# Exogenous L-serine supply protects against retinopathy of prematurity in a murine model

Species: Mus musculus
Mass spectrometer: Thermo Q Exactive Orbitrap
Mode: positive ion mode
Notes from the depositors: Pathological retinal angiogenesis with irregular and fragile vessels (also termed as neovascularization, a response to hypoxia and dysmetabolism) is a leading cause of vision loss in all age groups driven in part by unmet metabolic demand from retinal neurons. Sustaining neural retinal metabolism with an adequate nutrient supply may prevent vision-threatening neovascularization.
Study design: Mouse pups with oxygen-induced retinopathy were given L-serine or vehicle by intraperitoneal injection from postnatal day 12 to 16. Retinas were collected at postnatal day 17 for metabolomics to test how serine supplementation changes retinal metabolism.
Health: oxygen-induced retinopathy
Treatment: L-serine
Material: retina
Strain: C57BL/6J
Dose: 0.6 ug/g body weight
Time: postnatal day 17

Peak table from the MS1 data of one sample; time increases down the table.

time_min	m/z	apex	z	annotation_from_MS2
12.50	148.0599	5.8e6	1
12.50	118.0862	4.6e6	1
12.50	327.0785	4.2e5	1
12.52	100.0759	9.4e5	1
12.52	484.1153	7.1e5	1
12.58	258.1090	1.2e8	1	C8H21NO6P+
12.58	104.1071	5.2e6	1
12.58	184.0727	1.3e6	1	C5H15NO4P+
12.58	124.9997	5.7e5	-
12.62	176.1023	4.8e6	1
12.62	258.0355	5.3e5	-
12.62	132.0494	4.9e5	-
12.64	146.1168	4.0e7	1
12.64	364.0638	1.0e6	1
12.64	152.0562	4.5e5	-
12.67	106.0500	6.4e6	1
12.67	88.0397	6.6e5	-
12.69	156.0762	1.4e7	1
12.69	110.0713	5.5e6	1
12.69	165.0874	4.1e6	-
12.69	118.0791	1.2e6	-
12.69	276.1907	6.0e5	1
12.69	132.0487	4.2e5	-
12.71	76.0398	8.9e6	1
12.71	146.1242	1.8e6	-
12.73	146.0596	2.5e6	1
12.75	176.1274	4.3e5	-
12.77	146.0918	3.8e8	1
12.77	128.0816	6.4e6	1	C5H10N3O+
12.77	147.0890	4.2e6	1
12.77	87.0444	1.6e6	1
12.77	83.0608	1.1e6	1
12.77	104.0707	5.0e5	-
12.77	111.0554	3.6e5	-
12.80	86.0604	1.3e7	1
12.80	189.1226	5.3e5	1
12.82	146.0604	2.6e6	1
12.85	277.1019	7.2e6	1	.gamma.-Glutamyl-L-glutamic Acid, C10H16N2O7 [M+H]+
12.85	447.0662	4.6e5	-
12.85	324.0578	3.9e5	-
